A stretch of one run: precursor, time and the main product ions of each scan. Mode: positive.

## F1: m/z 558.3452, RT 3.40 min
-----
70.0735:6.3
126.0633:4.6
167.1266:2.3
171.1579:7.2
195.1224:4.5
199.1535:5.0
263.1496:88.0
264.1525:16.1
360.2043:100.0
361.2074:25.6
362.2098:2.6
-----

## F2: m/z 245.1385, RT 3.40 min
-----
70.0741:11.9
98.0669:16.6
103.0626:6.7
120.0889:73.9
121.0933:4.6
125.0806:2.3
126.0880:4.7
131.0581:3.4
137.0787:3.3
148.0830:2.6
153.0735:7.2
154.0820:100.0
155.0868:3.6
172.1216:13.7
217.1429:7.6
245.1375:7.1
-----

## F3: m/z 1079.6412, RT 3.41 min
-----
200.1486:4.5
215.1488:5.0
228.1435:6.6
308.2085:14.9
325.1985:5.9
391.2462:3.6
409.2578:10.7
427.2688:5.9
535.3394:3.5
537.3203:9.6
545.3104:2.8
620.3594:6.8
636.3885:7.1
638.3701:28.4
639.3726:8.9
764.4521:9.2
765.4519:4.1
834.4995:4.1
847.4913:2.9
848.4786:3.9
852.5078:100.0
853.5106:41.1
854.5119:11.8
865.5026:29.6
866.5029:14.6
867.5037:4.2
1061.6296:2.9
1079.6412:91.6
-----

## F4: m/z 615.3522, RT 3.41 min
-----
70.0739:21.7
116.0792:9.3
120.0885:15.5
127.0947:9.7
136.0842:76.7
137.0867:9.8
155.0898:35.4
183.1579:35.5
211.1535:16.4
217.1429:100.0
218.1467:10.7
230.1243:15.7
235.1541:50.4
236.1578:9.7
244.1397:15.8
245.1389:51.7
252.1441:15.7
262.1495:15.1
263.1498:24.2
316.1982:16.4
337.2354:43.2
338.2381:8.8
341.1931:15.1
359.2054:60.2
360.2062:27.3
362.2180:15.6
365.2318:25.7
484.2843:14.7
-----

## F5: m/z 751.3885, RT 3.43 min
-----
70.0737:6.8
136.0841:14.0
166.0953:20.1
169.1425:16.5
181.1065:5.4
197.1381:21.4
209.1018:12.1
233.1385:27.9
261.1341:47.8
262.1373:7.7
263.1497:71.4
264.1530:11.6
326.1832:51.4
327.1862:8.5
342.1932:7.5
343.2087:10.8
360.2046:27.5
361.2082:6.5
374.1843:10.9
392.1953:13.8
461.2546:18.3
462.2573:5.2
489.2501:95.3
490.2535:26.6
491.2567:5.0
588.3206:12.5
589.3240:4.0
751.3890:100.0
-----

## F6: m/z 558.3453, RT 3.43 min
-----
70.0736:6.8
126.0632:5.0
167.1276:2.1
171.1580:7.7
195.1219:4.8
199.1541:5.2
229.1643:3.3
263.1498:92.1
264.1529:15.7
327.2220:2.4
360.2045:100.0
361.2075:24.5
362.2102:2.7
-----

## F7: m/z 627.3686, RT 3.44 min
-----
70.0737:5.7
120.0891:3.2
127.0947:4.9
155.0905:22.7
156.0934:2.0
183.1587:3.7
217.1435:22.1
218.1468:3.6
227.1147:2.2
229.1648:75.2
230.1678:10.4
245.1386:17.7
246.1414:3.2
252.1446:4.3
270.1563:4.8
286.1875:37.7
287.1907:6.8
302.1619:6.7
337.2360:5.7
344.1953:2.2
365.2318:3.2
383.2424:100.0
384.2458:24.8
385.2473:2.5
399.2170:4.9
530.3140:10.8
531.3173:3.9
627.3696:21.5
-----

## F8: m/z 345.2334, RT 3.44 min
-----
70.0735:21.4
86.1045:6.3
95.0687:3.2
110.0793:100.0
111.0828:5.9
116.0789:5.2
138.0747:7.1
166.0706:5.6
178.1432:38.5
179.1464:5.2
183.1584:8.6
206.1379:5.2
211.1534:3.3
223.1653:78.1
224.1692:10.4
229.1648:15.7
234.1332:4.6
251.1609:52.6
252.1635:7.4
330.2045:6.2
-----

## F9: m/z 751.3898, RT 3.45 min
-----
70.0735:9.3
136.0844:17.4
166.0954:22.9
169.1428:20.0
181.1066:6.6
197.1381:25.7
209.1019:14.0
233.1388:32.5
261.1343:56.5
262.1375:8.9
263.1499:81.4
264.1531:13.7
326.1835:58.8
327.1862:10.2
342.1940:9.0
344.1948:5.9
360.2052:31.5
361.2081:7.1
374.1845:12.0
392.1958:13.8
461.2555:20.2
462.2585:5.4
489.2507:100.0
490.2539:29.0
491.2573:5.5
588.3218:16.0
589.3246:5.2
751.3899:97.9
-----

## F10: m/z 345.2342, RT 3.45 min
-----
70.0735:19.8
83.0689:2.3
86.1048:5.9
95.0690:2.6
110.0796:100.0
111.0827:6.5
116.0787:2.3
138.0750:6.5
166.0701:4.2
178.1435:38.9
179.1463:5.3
183.1590:7.0
206.1393:6.6
211.1537:2.9
223.1657:74.2
224.1689:8.3
229.1650:15.3
233.1498:2.2
234.1344:3.8
251.1614:48.7
252.1641:6.8
330.2048:4.7
-----

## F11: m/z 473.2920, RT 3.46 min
-----
70.0737:17.0
120.0890:9.5
183.1585:5.6
217.1436:36.3
218.1469:6.7
229.1651:100.0
230.1683:15.9
245.1385:10.1
284.1358:2.2
376.2368:5.2
-----

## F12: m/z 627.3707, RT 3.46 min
-----
70.0740:7.0
120.0895:3.2
127.0949:4.7
155.0908:22.2
183.1587:3.3
217.1434:23.4
218.1468:3.9
229.1650:80.2
230.1681:12.0
245.1390:19.8
246.1420:3.3
252.1447:5.0
270.1568:3.8
286.1878:39.1
287.1906:6.2
337.2348:6.2
342.1942:3.1
365.2325:3.4
383.2428:100.0
384.2458:25.8
385.2482:3.0
399.2160:5.0
472.2938:3.2
527.8191:9.1
528.3192:5.8
530.3146:10.1
531.3172:3.8
627.3707:19.5
-----

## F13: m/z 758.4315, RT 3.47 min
-----
70.0737:4.0
171.1219:3.1
199.1173:7.3
217.1436:16.5
218.1467:2.4
227.1128:22.1
228.1157:2.6
229.1281:4.8
245.1385:12.9
246.1415:2.1
247.1395:4.5
268.1766:11.3
316.1775:2.5
326.1834:4.0
344.1945:100.0
345.1974:18.5
346.1993:2.4
387.2528:4.8
415.2480:4.5
471.2393:4.1
491.2665:8.1
492.2694:2.2
588.3218:39.4
589.3244:14.7
590.3273:2.6
659.3608:4.0
758.4323:12.6
-----

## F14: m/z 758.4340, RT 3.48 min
-----
70.0738:4.9
169.1066:2.0
171.1223:3.5
199.1179:8.1
217.1441:18.0
218.1470:2.6
227.1133:24.1
228.1163:2.9
229.1286:5.5
245.1390:13.5
246.1422:2.3
247.1402:4.9
268.1773:11.7
316.1785:2.6
326.1844:4.1
344.1956:100.0
345.1983:19.0
346.2002:2.5
387.2540:4.8
415.2495:4.6
471.2407:4.2
491.2678:8.7
492.2712:2.3
588.3235:39.0
589.3262:14.9
590.3290:2.6
659.3625:4.3
758.4344:12.6
-----

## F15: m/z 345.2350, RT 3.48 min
-----
70.0738:21.7
86.1048:6.2
93.0534:2.1
95.0686:2.5
110.0798:100.0
111.0826:7.0
116.0788:3.1
138.0750:6.6
166.0709:4.9
178.1436:39.0
179.1465:4.7
183.1590:6.7
206.1390:6.4
211.1543:2.7
223.1662:75.6
224.1688:9.8
229.1656:14.6
233.1506:2.8
234.1352:4.1
251.1620:49.1
252.1648:6.1
330.2054:5.1
-----

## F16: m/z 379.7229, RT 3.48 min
-----
70.0739:47.3
72.0894:30.0
84.0529:9.9
102.0634:9.1
118.0948:16.6
120.0893:31.2
141.1110:14.4
143.1270:28.2
169.1069:16.7
169.1429:11.5
171.1227:24.6
172.1256:4.1
183.1229:17.3
197.1385:7.0
199.1179:33.7
217.1442:100.0
218.1476:16.2
227.1139:30.8
229.1291:20.7
245.1390:43.5
246.1436:7.4
268.1777:21.2
269.1820:4.2
288.1837:4.1
298.1669:5.0
316.1789:4.9
326.1856:6.6
344.1952:15.2
-----

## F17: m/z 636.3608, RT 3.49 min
-----
70.0739:8.9
86.1051:3.5
116.0790:12.8
120.0897:15.9
136.0841:11.3
183.1592:3.4
211.1547:5.6
229.1657:3.0
233.1394:100.0
233.1758:18.1
234.1422:17.3
234.1784:3.8
244.1405:2.6
245.1394:2.4
261.1353:71.0
261.1712:18.4
262.1380:12.5
262.1736:2.8
279.1456:22.0
280.1509:4.3
358.2269:8.1
376.2012:36.5
377.2043:9.1
489.2872:2.5
493.2971:3.9
521.2933:2.2
541.8245:6.6
542.3252:2.2
-----

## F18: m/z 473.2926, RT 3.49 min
-----
70.0737:19.6
86.1049:6.9
110.0809:3.4
116.0797:2.6
120.0890:12.3
121.0939:2.5
132.1109:2.7
183.1592:16.6
184.1627:2.0
197.1372:2.0
211.1544:5.3
217.1445:36.6
218.1475:4.9
219.1591:5.2
229.1655:100.0
230.1692:14.4
245.1399:11.1
246.1435:2.7
247.1548:2.3
279.1834:2.6
328.2342:2.1
376.2389:6.1
377.2398:2.5
-----

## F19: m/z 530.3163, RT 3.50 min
-----
70.0739:9.6
120.0896:6.6
127.0955:32.6
128.0983:2.5
155.0911:50.3
156.0941:4.6
183.1593:3.4
217.1443:3.4
229.1659:100.0
230.1689:14.9
245.1399:2.1
274.1673:3.3
284.1518:7.6
302.1630:6.0
376.2384:3.8
399.2180:2.2
530.3168:2.8
-----

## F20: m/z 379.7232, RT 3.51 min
-----
70.0741:60.4
72.0895:28.3
84.0527:12.1
102.0633:11.1
110.0801:4.4
118.0951:18.1
120.0895:35.3
141.1110:18.5
143.1273:30.6
169.1065:17.6
169.1440:11.5
171.1223:25.0
183.1224:17.9
194.1344:4.6
197.1404:7.4
199.1186:35.9
200.1212:4.4
209.1129:10.1
217.1446:100.0
218.1470:22.0
227.1136:31.3
229.1299:20.1
245.1396:43.7
246.1422:7.0
268.1776:19.3
316.1780:4.8
326.1860:6.2
344.1965:13.7
-----

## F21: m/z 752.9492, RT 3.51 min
-----
70.0739:6.3
171.1225:3.7
199.1183:8.9
215.1500:24.4
217.1447:18.3
226.1301:6.4
227.1138:24.6
229.1299:5.6
229.1661:7.0
245.1397:13.8
247.1401:5.0
261.1355:4.3
263.1512:7.1
268.1779:12.1
326.1849:8.7
340.1757:11.3
344.1959:100.0
387.2549:4.7
415.2506:4.0
453.2631:9.9
471.2415:4.6
489.2525:9.3
491.2687:8.8
588.3238:35.2
638.3734:6.3
653.3853:7.7
659.3633:4.2
751.3926:9.4
-----

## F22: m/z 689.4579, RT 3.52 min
-----
70.0741:3.7
110.0801:14.2
155.0913:2.8
178.1436:4.3
183.1596:13.3
211.1550:14.4
217.1446:3.9
223.1668:38.6
224.1693:4.7
229.1660:100.0
230.1694:11.6
245.1397:3.4
249.1091:5.7
251.1619:49.0
252.1644:7.2
326.2210:5.9
342.2524:4.7
344.1964:6.7
362.1974:6.5
364.2486:3.4
433.3102:2.9
439.3082:25.0
440.3118:6.2
461.3047:16.0
462.3065:5.1
552.3945:3.0
572.3408:3.7
689.4590:33.9
-----

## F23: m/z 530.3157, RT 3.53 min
-----
70.0737:9.5
120.0894:6.9
127.0953:33.2
128.0981:2.6
155.0909:50.2
156.0939:4.6
183.1591:3.5
217.1439:3.2
229.1655:100.0
230.1685:15.0
245.1395:2.2
274.1669:3.5
284.1501:7.5
302.1627:5.8
376.2376:3.7
399.2175:2.2
530.3161:2.7
-----

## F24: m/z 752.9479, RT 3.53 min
-----
70.0739:11.7
199.1178:10.5
215.1496:85.8
216.1525:11.8
217.1443:19.4
226.1294:21.3
227.1137:25.5
229.1655:14.7
245.1391:13.5
263.1506:9.8
268.1776:10.9
316.1987:12.1
326.1845:11.2
340.1750:39.2
344.1953:100.0
425.2663:12.3
453.2621:32.0
489.2521:12.4
491.2677:9.4
537.3216:9.7
540.2963:8.7
588.3228:34.3
635.3724:10.0
636.3634:9.1
638.3730:22.3
653.3841:27.4
654.3874:10.7
751.3914:12.4
-----

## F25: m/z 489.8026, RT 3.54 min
-----
70.0739:24.6
86.1047:16.8
115.0960:11.3
116.0792:5.4
173.1381:55.4
174.1405:6.0
183.1600:4.9
195.1217:5.1
198.1342:15.3
200.1481:4.8
201.1332:9.3
226.1293:63.6
227.1306:9.2
229.1651:100.0
230.1678:14.7
243.1197:11.8
312.1794:9.0
323.1469:6.3
326.2206:60.2
327.2236:13.2
340.1754:79.6
341.1767:15.4
408.2397:5.4
425.2677:15.4
426.2700:5.9
437.2290:7.4
453.2633:26.2
454.2637:7.6
-----

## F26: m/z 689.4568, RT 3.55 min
-----
70.0740:7.5
86.1050:5.8
110.0794:13.0
120.0893:5.4
178.1438:5.4
183.1591:17.8
211.1549:23.8
217.1438:5.4
223.1659:33.7
226.1295:5.4
229.1652:100.0
230.1247:5.2
230.1688:13.8
244.1407:7.9
245.1387:6.6
249.1104:9.6
251.1615:41.0
252.1644:7.8
326.2205:11.1
344.1973:6.2
362.1963:9.0
364.2497:5.2
439.3076:21.7
440.3110:7.3
461.3022:16.1
572.3385:6.3
687.4066:5.2
689.4580:31.4
-----

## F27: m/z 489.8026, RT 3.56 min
-----
70.0739:23.8
86.1046:19.6
115.0953:11.1
116.0792:8.5
120.0895:6.6
126.0636:5.4
134.0798:6.2
173.1386:57.8
174.1412:6.9
198.1340:14.9
201.1332:6.6
203.1130:9.5
226.1294:64.9
227.1323:10.9
229.1655:100.0
230.1691:14.6
243.1202:8.7
245.1418:7.3
312.1800:8.1
326.2206:49.1
327.2239:10.1
340.1752:71.7
341.1770:12.9
342.1868:5.6
425.2675:13.4
437.2279:8.8
453.2619:27.6
454.2657:7.3
-----

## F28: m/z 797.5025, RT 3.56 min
-----
101.0789:9.7
169.1432:10.7
197.1388:14.5
215.1493:7.4
226.1293:28.8
229.1649:12.0
230.1247:21.5
243.1454:7.1
244.1406:7.1
325.2006:30.3
339.2159:22.8
354.1797:10.2
371.2080:6.3
410.2920:7.0
438.2873:24.3
439.2796:8.4
440.2697:6.6
467.2671:13.2
468.2626:31.5
469.2668:8.0
539.3387:7.7
567.3334:50.5
568.3376:16.5
581.3491:12.4
680.4208:28.5
681.4213:12.2
698.4328:14.9
797.5037:100.0
-----

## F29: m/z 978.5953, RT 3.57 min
-----
215.1496:6.0
226.1284:7.6
229.1650:10.8
326.2206:100.0
327.2232:19.3
340.1747:17.6
425.2668:6.6
453.2607:27.1
454.2619:6.6
470.2779:21.1
509.2152:6.8
522.2867:6.2
540.2965:9.1
600.3713:6.4
622.3036:6.2
625.3871:6.3
635.3740:13.9
636.3629:12.2
650.3015:15.7
653.3843:54.2
654.3864:21.5
714.4062:9.2
778.4727:12.4
779.4739:6.6
860.4436:6.7
975.5115:21.7
976.5274:18.3
978.5949:25.0
-----

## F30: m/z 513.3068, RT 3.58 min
-----
70.0740:16.7
72.0896:7.8
84.0533:6.1
120.0898:26.5
126.0640:8.2
148.0699:5.5
167.1280:7.6
171.1594:33.1
181.1078:5.4
195.1236:15.1
199.1545:9.1
209.1029:7.3
217.1447:26.2
227.1142:6.5
245.1268:100.0
246.1303:15.1
342.1957:42.4
343.1988:10.7
355.1765:5.3
358.2278:13.8
375.2543:5.3
427.2873:19.6
428.2909:6.4
455.2834:39.8
456.2863:13.1
472.3102:18.1
473.3139:6.3
486.2900:8.7
-----

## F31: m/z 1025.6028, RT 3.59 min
-----
245.1255:4.2
342.1955:6.6
355.1758:2.8
373.1869:4.8
455.2825:9.5
456.2860:2.5
472.3098:3.0
486.2867:3.0
555.3503:3.2
583.3452:31.9
584.3478:10.3
585.3513:2.1
653.4260:8.1
654.4276:3.6
682.4163:4.0
730.4036:2.3
781.4888:39.5
782.4921:17.2
783.4951:4.3
810.4332:2.4
827.4597:100.0
828.4629:42.9
829.4651:11.1
1025.6034:62.6
-----

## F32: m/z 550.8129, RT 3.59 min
-----
70.0740:16.7
116.0792:3.1
120.0900:3.8
133.0697:7.8
136.0848:34.6
137.0882:3.7
155.0913:31.8
183.1595:24.6
211.1554:3.1
213.0983:17.8
217.1447:23.6
218.1475:3.7
230.1250:100.0
231.1274:12.1
235.1553:19.4
236.1584:4.0
240.1826:8.7
245.1404:15.9
246.1421:3.1
252.1458:15.7
263.1509:11.0
337.2374:40.5
338.2400:10.1
360.2061:3.6
365.2330:24.1
366.2361:6.1
399.2184:10.7
484.3105:3.4
-----

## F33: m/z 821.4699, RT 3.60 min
-----
70.0739:5.1
127.0956:4.6
155.0912:14.3
169.1436:45.1
170.1466:4.0
197.1388:9.6
215.1501:93.8
216.1532:10.6
272.1731:42.7
273.1764:6.5
310.2262:8.7
338.1491:43.2
339.1525:6.8
367.2492:11.8
385.2600:34.4
386.2634:8.0
409.2248:52.1
410.2275:10.6
437.2203:100.0
438.2230:24.6
522.3120:7.8
550.3080:43.4
551.3104:15.5
581.3876:25.6
582.3896:8.9
607.3311:32.5
608.3343:12.1
821.4694:5.4
-----

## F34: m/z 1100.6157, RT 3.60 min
-----
217.1442:3.7
230.1251:9.6
245.1403:4.5
263.1513:4.0
337.2374:13.0
338.2404:2.5
360.2066:5.2
365.2333:25.8
366.2364:5.2
399.2191:3.1
440.2673:5.2
507.2786:2.5
577.3212:3.9
581.3679:2.3
594.3465:81.6
595.3493:25.3
596.3519:4.8
604.3371:2.5
609.3618:11.3
610.3652:3.7
661.3593:2.2
741.4197:2.7
838.4761:31.4
839.4789:13.0
840.4818:3.4
871.5022:15.0
872.5063:7.1
1100.6176:100.0
-----

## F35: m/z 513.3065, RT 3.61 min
-----
70.0739:18.5
72.0896:8.8
84.0531:7.0
120.0896:28.0
126.0639:9.4
148.0700:5.5
167.1277:7.6
171.1591:33.7
181.1072:5.9
195.1234:15.7
199.1546:8.7
209.1030:7.5
217.1445:27.8
227.1139:6.9
233.1765:5.1
245.1267:100.0
246.1306:14.6
342.1955:45.0
343.1992:11.4
355.1763:5.0
358.2274:13.7
427.2870:20.3
428.2902:6.4
455.2828:40.6
456.2863:13.7
472.3099:17.9
473.3126:6.0
486.2895:8.6
-----

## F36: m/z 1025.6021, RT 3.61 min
-----
245.1256:4.4
342.1951:6.8
355.1753:3.1
373.1868:4.7
455.2824:10.1
456.2852:2.4
472.3088:3.0
486.2869:3.2
555.3499:3.5
583.3448:33.1
584.3474:10.5
585.3503:2.2
653.4247:8.0
654.4274:3.6
682.4164:4.4
730.4024:2.4
781.4880:38.7
782.4912:17.4
783.4946:4.1
810.4321:2.4
827.4590:100.0
828.4622:43.4
829.4646:11.0
1025.6027:59.8
-----

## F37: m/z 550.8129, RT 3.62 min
-----
70.0739:18.8
120.0897:4.8
127.0952:3.2
133.0698:9.1
136.0847:35.8
137.0876:3.3
155.0911:28.6
183.1593:23.8
213.0979:18.6
217.1447:22.9
218.1478:3.3
230.1247:100.0
231.1276:13.8
235.1554:21.8
236.1578:3.4
240.1824:8.5
245.1402:18.1
252.1459:16.7
263.1514:10.6
337.2372:40.1
338.2406:9.7
342.1957:3.9
360.2062:3.7
365.2333:24.0
366.2360:5.9
399.2182:10.3
400.2200:3.1
484.3112:3.2
-----

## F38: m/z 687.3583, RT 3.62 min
-----
70.0740:8.7
120.0891:3.5
167.0910:10.3
171.0861:3.6
183.1590:5.5
184.1186:5.4
185.1021:5.5
189.0967:8.2
195.0863:3.2
212.1139:20.2
217.0930:23.7
229.1659:100.0
230.1696:14.6
244.1419:3.2
288.1318:9.4
309.1581:8.6
314.1628:3.9
332.1736:3.3
343.2107:4.5
419.2089:3.3
440.2672:15.7
441.2697:3.7
516.2284:6.1
534.2389:22.6
535.2426:6.9
605.2777:3.4
619.3303:2.9
647.3258:6.5
-----

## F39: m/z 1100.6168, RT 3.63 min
-----
217.1442:3.6
230.1247:9.5
245.1399:4.5
263.1511:4.1
337.2375:13.1
338.2413:2.2
360.2065:5.1
365.2330:26.6
366.2357:4.9
399.2181:3.4
440.2672:5.0
507.2784:2.2
577.3208:4.0
594.3461:85.6
595.3491:25.5
596.3510:4.7
604.3358:2.5
609.3611:12.2
610.3640:3.7
741.4193:2.8
838.4755:31.8
839.4789:13.3
840.4813:3.6
871.5023:15.2
872.5048:6.8
1001.5450:2.2
1083.5906:2.2
1100.6167:100.0
-----

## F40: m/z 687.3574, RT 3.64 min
-----
70.0740:10.4
120.0892:3.8
167.0911:11.7
171.0857:3.5
183.1600:7.7
184.1178:5.5
185.1018:7.1
189.0970:7.9
195.0869:3.8
211.1542:4.6
212.1136:20.8
217.0927:26.2
229.1655:100.0
230.1688:15.6
244.1409:4.9
288.1323:9.8
309.1586:9.2
314.1622:4.7
332.1722:3.6
343.2117:4.7
419.2094:3.3
440.2674:14.5
441.2694:4.2
516.2286:5.7
534.2381:22.2
535.2415:6.4
605.2778:3.3
647.3250:6.0
-----

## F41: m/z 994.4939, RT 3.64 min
-----
233.1395:26.2
261.1352:59.1
262.1390:8.1
279.1459:9.3
358.1501:22.5
359.1356:14.3
376.2015:100.0
377.2052:21.2
484.2939:17.7
488.1955:7.6
489.2885:21.5
490.2912:6.8
505.2225:35.6
506.2099:21.5
573.2869:7.4
584.2586:7.2
590.3146:10.8
591.2999:13.7
601.2819:16.5
602.2792:6.7
618.3101:55.8
619.2985:44.2
620.3002:12.2
878.4345:14.7
879.4268:17.5
880.4258:7.7
991.5659:7.2
994.4925:29.2
-----

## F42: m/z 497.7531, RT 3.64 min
-----
70.0743:41.5
86.1051:21.6
101.0795:14.9
116.0797:100.0
120.0894:33.8
136.0842:94.4
155.0924:18.9
183.1599:22.0
185.0662:21.1
229.1658:13.7
230.0878:26.6
231.0746:13.6
231.1232:10.2
233.1402:38.4
243.1202:10.5
244.1043:18.9
245.1415:15.4
247.1140:20.0
248.0989:11.6
248.1491:12.4
261.1369:12.2
276.1463:8.9
328.1440:8.9
341.1246:9.3
358.1513:28.3
359.1335:23.0
443.1721:11.2
478.2101:10.0
-----

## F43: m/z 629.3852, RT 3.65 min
-----
70.0739:12.8
86.1052:6.9
120.0893:12.2
127.0952:31.3
147.0863:8.7
155.0909:65.3
183.1593:81.9
184.1626:10.6
211.1550:64.1
212.1575:9.0
217.1445:15.3
229.1657:23.1
231.1813:15.4
245.1390:12.5
274.1662:6.1
284.1505:23.1
286.1880:6.6
302.1630:14.3
328.2366:100.0
329.2397:23.3
371.2227:8.0
383.2443:18.2
399.2178:17.4
475.3085:7.1
484.3097:8.4
512.3059:10.2
583.3439:7.9
629.3881:16.3
-----

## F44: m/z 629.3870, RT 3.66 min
-----
70.0738:19.6
86.1047:8.5
120.0895:12.8
127.0954:36.3
147.0855:11.9
155.0910:73.5
183.1593:93.7
184.1631:12.1
211.1548:65.0
212.1574:7.5
217.1452:16.5
229.1658:35.7
231.1814:16.0
245.1400:14.6
274.1678:8.1
284.1505:22.0
286.1884:9.9
302.1629:16.7
328.2368:100.0
329.2399:17.3
344.1956:9.4
371.2235:9.3
383.2455:22.0
399.2177:17.6
475.3094:7.4
484.3077:7.7
583.3431:8.0
629.3891:14.1
-----

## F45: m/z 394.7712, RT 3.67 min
-----
70.0747:46.4
86.1042:12.3
110.0794:61.0
116.0792:19.2
120.0901:23.3
136.0830:16.9
141.1458:10.8
164.1291:11.6
166.0716:61.8
169.1434:52.1
183.1596:19.1
197.1386:67.5
209.1513:24.0
211.1590:10.6
217.1458:31.2
220.1187:31.4
223.1670:14.1
229.1653:53.5
233.1511:19.2
237.1458:100.0
238.1503:14.3
245.1391:10.6
251.1613:15.5
261.1432:27.0
279.1584:16.8
350.2331:71.8
351.2295:11.4
376.2153:55.7
-----

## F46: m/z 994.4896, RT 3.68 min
-----
229.1658:24.4
233.1392:26.8
244.1402:14.5
245.1390:12.2
261.1349:63.8
337.2367:13.1
358.1518:22.4
359.1335:16.9
365.2324:17.2
376.2011:100.0
377.2051:23.0
484.2943:82.8
485.2991:28.6
489.2894:22.6
505.2242:27.7
506.2092:26.2
601.2843:16.3
618.3097:44.1
619.2983:42.0
620.3000:16.9
728.4222:26.9
729.4240:17.7
878.4392:12.4
879.4221:19.1
990.5647:25.4
991.5665:33.3
992.5668:14.6
994.4892:25.8
-----

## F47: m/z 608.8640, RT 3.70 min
-----
70.0741:60.4
86.1048:29.1
110.0798:36.0
116.0794:42.1
120.0892:19.9
136.0859:25.8
143.1274:16.5
155.0900:17.7
171.1238:17.4
183.1593:61.8
185.1020:18.0
200.1509:17.1
211.1554:47.4
215.1482:16.4
217.1443:61.1
226.1313:20.6
226.1671:23.3
227.1146:17.9
229.1658:100.0
230.1253:41.9
244.1406:27.1
245.1397:49.0
251.1609:13.8
284.1371:13.9
326.2213:21.0
364.1785:31.5
408.2035:16.7
477.2664:28.1
-----

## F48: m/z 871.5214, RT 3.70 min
-----
169.1068:5.2
185.1756:4.8
199.1185:4.2
213.1700:8.4
217.1439:11.8
227.1137:15.9
229.1655:4.8
244.1412:4.1
245.1390:11.9
284.2101:7.9
288.1831:3.3
296.1725:3.7
316.1790:7.0
326.1845:3.5
344.1958:100.0
345.1988:17.6
381.2661:6.2
471.2413:5.4
491.2693:8.3
500.3411:6.9
528.3367:12.0
529.3418:3.6
588.3240:57.5
589.3273:20.9
590.3293:4.2
659.3641:18.8
660.3679:6.6
871.5236:32.3
-----

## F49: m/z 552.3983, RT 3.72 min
-----
70.0742:15.8
86.1055:7.7
120.0907:2.5
126.0647:3.2
136.0850:7.9
155.0917:6.0
183.1602:39.2
184.1629:4.7
211.1560:52.9
212.1587:7.7
213.0999:3.1
217.1453:5.2
229.1672:100.0
230.1257:14.6
230.1700:12.9
231.1100:4.8
235.1574:4.2
245.1395:4.4
252.1473:4.0
306.2323:3.3
324.2432:11.0
325.2475:2.6
337.2383:9.0
342.2548:4.6
365.2347:4.4
421.2997:2.6
439.3104:4.1
552.3984:11.5
-----

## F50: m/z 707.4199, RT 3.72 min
-----
70.0743:22.9
86.1047:14.7
110.0803:12.8
116.0792:26.7
141.1118:12.5
155.0921:14.6
169.1085:18.4
183.1609:32.5
186.1348:100.0
187.1363:12.4
211.1554:47.1
214.1304:20.7
215.1500:12.4
229.1669:52.2
230.1263:14.8
244.1417:25.7
245.1285:12.7
284.1373:33.3
326.2208:15.1
344.1984:11.1
381.7135:14.5
397.2256:20.5
438.2563:19.8
486.7834:11.0
543.3305:18.0
543.8273:14.5
600.8618:26.6
601.3653:23.3
-----

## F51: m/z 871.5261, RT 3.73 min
-----
183.1609:6.8
211.1549:9.7
213.1717:8.0
215.1520:9.6
217.1448:18.5
227.1144:22.4
229.1668:21.0
230.1258:18.1
244.1422:13.4
245.1386:18.6
284.2116:8.5
316.1820:8.6
326.1862:11.5
326.2230:7.1
344.1977:100.0
345.2009:19.5
408.2042:7.1
457.2863:18.5
471.2440:7.7
491.2709:10.3
528.3399:10.3
549.2898:12.9
588.3267:44.3
589.3298:16.1
659.3680:16.3
660.3685:6.7
701.4127:11.0
871.5273:34.0
-----

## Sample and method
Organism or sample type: Staphylococcus aureus
Mass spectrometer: maXis
Preparation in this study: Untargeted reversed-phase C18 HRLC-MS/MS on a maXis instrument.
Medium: RPMI
Method: RP-C18 untargeted LC-MS/MS, maXis
Title: UCSD U01 iARM Set01 COM01 RPMI Metabolomics Untargeted RP-C18
Keywords: UCSD U01
Repository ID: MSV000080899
